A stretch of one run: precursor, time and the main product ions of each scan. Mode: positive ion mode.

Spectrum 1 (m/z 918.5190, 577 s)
117.135/64 175.200/64 233.264/55 244.262/69 273.291/67 447.462/66 563.590/56 621.656/64 679.722/57 916.969/100

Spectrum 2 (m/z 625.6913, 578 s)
81.062/72 117.136/77 186.194/100 244.259/61 247.924/69 267.279/73 409.422/66 447.464/84 505.529/70 621.655/86

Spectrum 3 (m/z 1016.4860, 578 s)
365.276/5 930.969/5 931.476/8 932.001/87 932.504/100 932.999/61 933.508/27 934.008/5 1012.044/6

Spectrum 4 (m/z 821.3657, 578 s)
157.184/21 293.315/10 337.233/12 765.151/10 797.853/9 817.895/9 818.388/42 818.882/38 819.394/14 821.367/100

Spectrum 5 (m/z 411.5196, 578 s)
95.125/62 97.105/68 123.158/58 171.190/62 176.195/100 185.113/62 200.205/68 205.051/57 217.241/66 229.251/66

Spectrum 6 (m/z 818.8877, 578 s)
117.136/33 798.344/20 814.840/38 814.890/22 815.346/45 815.862/100 816.375/69 816.897/25 817.375/26 818.885/46

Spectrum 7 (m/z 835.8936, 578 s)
117.134/20 157.181/20 175.201/17 467.476/16 496.521/16 583.614/16 621.653/13 783.828/15 833.932/21 835.896/100

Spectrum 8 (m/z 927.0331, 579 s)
117.135/69 447.464/100 505.528/66 563.594/67 621.649/82 679.717/90 737.783/89 795.849/76 853.912/65 923.363/55

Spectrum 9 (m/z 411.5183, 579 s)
83.119/73 93.107/45 134.119/53 149.157/62 177.155/42 204.258/42 268.103/55 280.014/42 409.379/88 409.446/100

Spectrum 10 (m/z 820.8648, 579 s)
87.076/9 157.183/12 233.262/9 337.233/11 764.468/11 797.866/10 817.860/11 818.391/36 818.891/53 820.869/100

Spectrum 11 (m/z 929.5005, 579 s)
87.077/85 447.465/69 505.529/85 563.588/63 621.656/100 679.717/89 737.783/100 795.847/73 911.977/48 927.038/50

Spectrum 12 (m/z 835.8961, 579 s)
99.118/11 117.135/12 244.260/14 383.405/16 525.549/14 554.587/11 737.792/14 833.418/23 833.936/13 835.895/100

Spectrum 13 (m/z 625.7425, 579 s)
99.117/46 117.134/46 215.227/35 244.261/30 247.926/38 267.282/49 389.397/34 505.525/41 621.658/69 625.741/100

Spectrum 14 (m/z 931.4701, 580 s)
87.076/14 563.587/13 621.660/11 679.721/13 737.789/12 795.844/11 928.498/24 928.997/29 929.519/92 931.475/100

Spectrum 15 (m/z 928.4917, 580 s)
87.076/40 447.461/40 505.526/40 563.594/57 621.656/42 679.714/59 737.783/58 795.845/45 853.916/37 928.497/100

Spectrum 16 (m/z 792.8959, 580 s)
117.135/5 166.160/6 233.265/6 364.401/5 624.705/6 788.867/6 789.799/8 789.847/6 789.883/6 792.898/100

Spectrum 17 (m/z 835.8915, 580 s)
87.077/16 101.134/14 117.136/14 337.235/12 438.459/11 783.489/10 795.857/10 833.417/20 833.929/20 835.895/100

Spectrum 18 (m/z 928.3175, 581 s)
87.060/33 175.166/27 447.381/24 621.538/20 679.590/23 737.638/19 795.698/20 908.289/28 925.832/21 928.320/100

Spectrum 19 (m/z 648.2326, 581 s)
81.047/4 115.096/5 117.113/5 273.240/4 305.931/4 337.168/100 338.173/18 447.379/5 646.581/7 648.233/46

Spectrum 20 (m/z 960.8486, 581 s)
117.111/5 233.219/5 337.167/7 621.542/5 792.737/7 957.362/7 957.866/19 958.376/24 958.869/29 960.849/100

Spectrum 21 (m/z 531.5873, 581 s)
82.960/2 101.092/2 129.931/2 190.943/4 331.258/2 491.080/2 513.161/2 529.390/3 529.548/4 531.585/100

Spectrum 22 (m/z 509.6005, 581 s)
253.314/13 254.298/77 255.300/12 271.322/15 281.351/10 282.301/7 282.335/100 283.336/15 311.376/6 509.602/64

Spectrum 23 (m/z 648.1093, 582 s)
247.831/4 267.178/4 305.869/4 337.105/100 338.112/13 447.287/4 505.334/5 645.785/4 646.440/4 648.110/71

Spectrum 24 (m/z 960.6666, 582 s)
117.090/5 447.290/3 563.375/3 737.507/6 795.549/3 957.187/3 957.686/6 958.185/14 958.693/15 960.664/100

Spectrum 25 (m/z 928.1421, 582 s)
87.043/35 175.133/20 621.420/23 737.508/16 795.543/16 907.618/22 908.115/29 908.636/17 926.167/19 928.145/100

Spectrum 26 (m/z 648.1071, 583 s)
117.089/10 175.134/5 186.127/4 267.179/5 337.104/62 338.106/10 389.252/5 608.417/4 646.435/4 648.109/100

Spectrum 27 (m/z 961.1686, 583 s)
175.133/4 447.293/3 737.502/3 795.553/3 957.182/4 958.190/18 958.689/16 959.189/11 959.656/30 961.169/100

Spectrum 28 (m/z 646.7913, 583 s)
117.091/13 186.124/12 215.142/12 233.175/9 247.829/14 248.161/10 331.211/11 337.105/100 505.326/10 646.793/10

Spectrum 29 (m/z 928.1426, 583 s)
87.044/54 389.265/16 795.546/10 907.622/22 908.114/26 908.619/14 924.634/11 925.657/22 926.161/13 928.147/100

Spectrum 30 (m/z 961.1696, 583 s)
175.133/2 621.415/3 679.456/2 957.195/3 957.691/4 958.190/20 958.690/16 959.191/12 959.659/22 961.169/100

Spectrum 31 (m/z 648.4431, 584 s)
81.032/4 117.091/5 175.131/4 186.126/4 247.831/5 337.106/53 338.108/8 409.272/3 646.454/5 648.443/100

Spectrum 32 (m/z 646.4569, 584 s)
117.091/20 175.134/17 215.144/15 244.169/17 267.176/21 286.858/15 337.104/100 447.295/16 563.379/14 646.458/14

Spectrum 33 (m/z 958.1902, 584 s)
117.090/19 389.256/16 505.333/22 563.375/17 621.417/22 679.460/25 737.494/23 795.545/18 853.580/22 958.187/100

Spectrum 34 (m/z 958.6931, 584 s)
175.134/12 505.337/13 621.418/16 737.500/27 738.499/12 795.546/19 853.583/19 955.715/15 957.179/13 958.692/100

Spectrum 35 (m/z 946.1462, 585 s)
117.091/16 175.132/15 273.188/13 302.210/15 679.463/15 737.499/12 943.172/17 943.669/23 944.162/11 946.146/100

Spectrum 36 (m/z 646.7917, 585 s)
117.091/44 175.133/31 186.123/29 215.150/28 325.220/24 337.106/100 447.296/31 505.338/25 621.417/31 646.795/35

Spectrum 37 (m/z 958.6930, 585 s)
117.091/15 447.293/17 505.338/18 563.375/21 621.416/18 679.456/17 737.500/16 795.539/24 955.713/17 958.693/100

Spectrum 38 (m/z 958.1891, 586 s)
117.090/9 505.334/13 563.379/10 621.421/9 737.503/20 795.543/12 853.589/10 955.711/10 956.215/9 958.189/100

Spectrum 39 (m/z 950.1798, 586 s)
117.091/40 175.134/33 233.174/24 273.187/26 302.206/24 679.459/21 945.645/47 946.147/100 946.649/71 947.150/27

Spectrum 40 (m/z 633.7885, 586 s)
87.045/71 108.083/41 117.091/100 166.129/50 175.134/79 215.148/51 244.169/38 273.186/44 631.413/73 631.496/45

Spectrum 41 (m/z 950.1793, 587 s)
117.090/42 175.133/45 273.188/33 302.210/33 621.419/32 795.543/35 945.652/50 946.146/100 946.649/72 947.150/37

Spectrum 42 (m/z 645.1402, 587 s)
81.031/65 117.091/100 175.132/57 247.832/59 267.178/63 389.254/75 438.288/75 447.292/91 505.336/73 621.417/94

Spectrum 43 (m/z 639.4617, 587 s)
117.091/93 186.124/64 233.177/69 244.168/65 247.832/67 273.192/73 389.253/75 409.268/84 447.295/100 496.334/62

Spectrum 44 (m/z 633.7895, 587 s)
117.091/80 137.108/100 175.133/59 195.152/44 195.805/50 215.151/92 233.176/88 244.165/47 447.296/46 631.490/60

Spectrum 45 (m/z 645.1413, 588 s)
81.031/62 117.091/99 186.125/75 247.831/74 267.178/83 305.873/64 389.252/68 447.294/100 505.335/69 621.421/68

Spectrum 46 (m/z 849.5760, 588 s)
235.165/9 365.131/6 807.997/7 826.574/13 845.080/6 845.597/26 846.573/9 847.103/22 847.593/25 849.576/100

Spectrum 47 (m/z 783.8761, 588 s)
87.043/9 467.310/6 496.330/6 525.353/8 780.577/5 781.207/8 781.551/9 781.880/8 782.223/23 783.875/100

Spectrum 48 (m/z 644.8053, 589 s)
81.031/67 99.080/57 117.091/94 186.124/68 247.834/88 389.252/65 447.297/77 467.312/57 505.336/93 621.420/100

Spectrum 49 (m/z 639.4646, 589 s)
81.031/92 117.091/96 175.133/66 233.175/84 247.832/100 380.252/81 409.266/81 438.292/89 447.296/78 467.311/88

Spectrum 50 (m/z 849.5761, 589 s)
117.090/8 157.124/9 827.085/10 828.083/8 845.582/8 845.638/7 846.590/16 847.098/19 847.603/35 849.577/100

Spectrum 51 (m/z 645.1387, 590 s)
117.092/90 186.124/71 247.832/84 267.176/79 273.189/65 305.874/74 409.267/91 447.293/83 505.335/100 621.416/91

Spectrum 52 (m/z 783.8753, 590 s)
117.089/8 496.326/5 505.342/7 621.417/6 737.506/7 781.200/9 781.540/8 781.891/10 782.229/17 783.876/100

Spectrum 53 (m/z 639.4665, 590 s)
175.134/47 247.831/100 267.179/50 380.247/51 409.268/58 409.768/59 438.294/51 447.293/66 505.337/52 563.374/48

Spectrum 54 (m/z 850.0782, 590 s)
99.080/12 157.129/13 827.054/8 846.578/12 846.899/11 847.095/35 847.247/8 847.603/22 848.104/26 850.077/100

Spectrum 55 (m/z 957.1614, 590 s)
447.294/65 505.335/77 563.378/70 621.419/90 679.460/100 737.499/85 795.545/76 796.545/66 853.585/83 957.176/79

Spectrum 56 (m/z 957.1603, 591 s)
117.091/53 447.296/51 505.336/50 563.382/77 621.418/92 679.461/78 737.497/92 795.543/60 853.588/51 957.165/100

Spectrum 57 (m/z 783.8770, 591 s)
99.081/11 117.090/9 438.291/6 447.294/6 563.382/5 737.505/5 781.547/7 781.894/10 782.227/12 783.874/100

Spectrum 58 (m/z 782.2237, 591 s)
87.044/97 117.089/54 175.133/59 447.288/37 554.375/51 737.502/39 778.556/37 779.510/51 779.563/70 782.218/100

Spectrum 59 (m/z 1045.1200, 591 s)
164.919/3 959.635/11 960.132/15 960.534/3 960.664/91 961.169/100 961.669/63 962.163/27 962.680/12 1041.161/4

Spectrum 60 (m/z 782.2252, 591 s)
81.030/26 87.043/34 99.078/24 101.095/27 233.178/23 438.283/28 779.513/41 780.521/29 780.568/42 782.222/100

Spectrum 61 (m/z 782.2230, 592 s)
117.092/77 175.132/45 248.167/58 438.295/59 447.292/44 505.340/44 621.433/48 779.511/100 780.228/48 782.223/64

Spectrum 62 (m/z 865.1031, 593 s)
175.129/11 255.233/12 860.922/35 861.243/10 861.601/22 862.137/34 862.631/21 863.123/25 863.580/21 865.104/100

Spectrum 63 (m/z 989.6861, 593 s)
621.425/16 960.663/29 961.162/25 961.664/20 962.162/12 986.193/11 986.701/22 987.217/20 987.699/12 989.694/100

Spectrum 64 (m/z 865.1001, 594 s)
87.044/11 157.122/14 255.236/8 365.138/8 860.913/12 861.256/14 862.117/25 862.620/17 863.570/16 865.099/100

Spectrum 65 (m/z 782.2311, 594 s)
117.090/35 175.135/21 233.175/26 383.263/20 438.289/22 467.318/20 554.377/23 779.507/30 780.552/19 782.225/100

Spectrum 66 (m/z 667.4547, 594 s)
81.031/6 87.045/6 101.095/6 117.091/6 186.125/8 233.172/6 648.101/7 648.438/6 665.465/8 667.455/100

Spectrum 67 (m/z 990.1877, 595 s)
115.075/10 853.592/10 960.662/10 961.167/17 986.205/9 987.208/27 987.713/31 988.210/26 988.681/63 990.191/100

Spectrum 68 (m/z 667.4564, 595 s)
99.081/5 117.090/7 175.132/5 365.139/5 467.309/5 648.117/5 648.445/5 665.473/7 665.815/5 667.456/100

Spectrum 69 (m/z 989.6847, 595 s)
99.081/3 447.290/3 960.657/15 961.170/3 962.166/3 986.210/5 987.205/21 987.710/16 988.178/4 989.686/100

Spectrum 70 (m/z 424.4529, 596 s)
90.974/3 152.994/2 180.998/3 199.004/2 200.202/3 256.265/2 337.115/2 365.139/3 422.235/2 424.454/100

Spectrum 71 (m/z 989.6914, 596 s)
117.091/3 371.240/2 679.463/3 737.508/3 853.581/3 986.210/4 986.697/5 987.205/9 987.721/12 989.688/100

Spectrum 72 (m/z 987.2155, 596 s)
117.093/18 175.134/21 445.278/17 447.291/26 621.417/27 622.435/22 679.462/18 911.635/20 984.711/23 987.212/100

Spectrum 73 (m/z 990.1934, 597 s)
175.132/3 621.420/3 795.549/3 986.208/3 986.699/3 987.207/15 987.718/15 988.214/10 988.679/29 990.191/100

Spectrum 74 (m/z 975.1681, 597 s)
117.092/11 175.132/6 447.296/6 621.421/8 951.655/7 952.667/7 972.188/23 972.705/20 973.202/12 975.165/100

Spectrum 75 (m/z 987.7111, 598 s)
389.253/16 447.286/15 505.330/17 563.389/16 679.461/17 795.540/23 853.578/20 911.631/17 986.197/22 987.717/100

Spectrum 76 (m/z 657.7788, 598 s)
117.092/17 175.134/23 233.178/17 247.832/14 380.249/14 438.293/15 447.295/24 467.312/22 496.338/13 657.775/100

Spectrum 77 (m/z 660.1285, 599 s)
99.080/21 117.090/32 175.132/32 244.166/21 389.251/19 447.291/27 657.440/100 657.776/86 658.112/44 658.441/35

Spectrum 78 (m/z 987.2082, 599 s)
87.042/12 117.090/19 447.285/16 505.337/20 563.377/14 679.461/21 737.502/28 795.542/18 853.587/18 987.210/100

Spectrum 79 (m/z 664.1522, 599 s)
117.090/100 175.132/68 186.124/61 233.174/59 247.832/55 389.251/75 409.268/72 438.289/61 447.291/83 621.419/91

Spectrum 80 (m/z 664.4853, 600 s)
117.091/86 175.133/61 186.126/67 233.174/69 267.176/63 325.218/59 389.252/65 447.295/75 563.375/79 621.420/100

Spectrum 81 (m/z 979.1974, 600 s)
99.083/14 117.092/28 175.133/17 233.177/18 563.380/14 679.456/16 974.669/50 975.166/100 975.668/61 976.168/31

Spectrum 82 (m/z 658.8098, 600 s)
117.090/100 175.135/91 215.146/96 233.171/76 389.251/69 409.271/68 409.772/74 438.288/77 447.292/93 467.312/81

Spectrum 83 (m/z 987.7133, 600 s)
117.091/15 389.257/15 505.336/17 621.414/15 679.459/17 795.547/16 853.585/17 911.626/15 986.192/30 987.709/100

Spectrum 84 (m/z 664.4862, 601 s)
81.030/65 99.080/67 117.091/82 233.176/63 247.830/69 389.250/74 438.290/64 447.292/85 505.338/80 621.421/100

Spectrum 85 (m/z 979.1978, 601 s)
99.082/28 117.091/25 175.133/30 233.172/19 273.188/19 737.505/25 974.665/58 975.169/100 975.678/62 976.178/20

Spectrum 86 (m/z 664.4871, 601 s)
99.080/80 117.091/100 186.125/59 305.872/84 389.251/80 438.291/71 447.294/84 505.334/100 563.376/78 621.418/88

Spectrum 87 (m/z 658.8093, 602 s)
117.090/87 306.205/82 380.250/100 389.254/66 409.270/90 438.295/83 447.297/96 467.314/84 505.335/66 525.350/61

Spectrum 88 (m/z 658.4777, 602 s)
81.030/86 117.091/97 175.132/74 186.123/78 247.832/96 273.183/64 409.268/85 438.291/74 447.294/100 525.355/68

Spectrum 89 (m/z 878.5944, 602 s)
215.163/9 264.187/8 856.093/13 874.111/8 874.597/15 875.121/13 875.592/9 876.112/36 876.630/26 878.595/100

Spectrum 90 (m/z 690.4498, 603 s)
117.094/14 667.460/58 667.789/100 668.115/62 668.458/23 668.795/18 686.795/17 687.460/36 687.537/15 687.813/15

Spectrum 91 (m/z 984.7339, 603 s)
87.043/100 447.293/70 505.337/64 563.375/78 621.420/96 679.463/99 737.504/68 795.544/90 853.586/64 984.729/69

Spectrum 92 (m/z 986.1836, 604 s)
87.044/78 447.290/57 563.381/78 621.418/100 679.460/85 737.504/89 795.541/80 853.579/70 911.627/73 986.189/100

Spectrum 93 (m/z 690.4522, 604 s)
389.257/16 667.458/85 667.790/100 668.132/70 668.467/28 668.801/14 686.800/47 687.130/32 687.443/17 687.805/24

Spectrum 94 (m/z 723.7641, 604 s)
99.083/14 667.449/64 667.792/100 668.130/47 668.463/17 685.440/79 686.435/39 720.498/14 720.607/18 721.513/22

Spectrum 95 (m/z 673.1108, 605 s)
337.105/44 563.374/19 669.467/56 669.798/22 669.938/69 670.455/100 670.956/30 671.128/31 671.451/31 673.111/47

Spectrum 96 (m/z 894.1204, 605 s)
87.046/14 173.125/8 795.547/8 841.584/20 841.919/9 842.258/20 891.130/20 891.650/30 892.145/28 894.122/100

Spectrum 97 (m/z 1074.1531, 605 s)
988.664/17 989.165/20 989.692/93 990.191/100 990.609/7 990.688/62 991.193/25 991.682/9 992.192/5 1074.143/5

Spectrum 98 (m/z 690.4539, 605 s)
667.457/75 667.790/100 668.128/40 668.457/22 669.131/11 686.800/31 687.142/44 687.446/26 687.493/27 690.452/11

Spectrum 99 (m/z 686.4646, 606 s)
117.091/23 337.099/16 666.769/14 667.401/12 667.453/100 667.794/81 668.121/47 668.457/20 683.543/12 684.483/25

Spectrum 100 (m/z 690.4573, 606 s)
667.458/72 667.790/100 668.126/67 668.459/30 668.784/18 686.805/38 687.140/47 687.466/57 687.803/18 690.453/20

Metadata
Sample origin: Homo sapiens
MS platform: maXis
Study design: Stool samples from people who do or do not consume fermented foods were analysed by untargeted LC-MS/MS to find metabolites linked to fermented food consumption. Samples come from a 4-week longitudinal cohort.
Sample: material: feces
Dataset: Danone fermentation study
Repository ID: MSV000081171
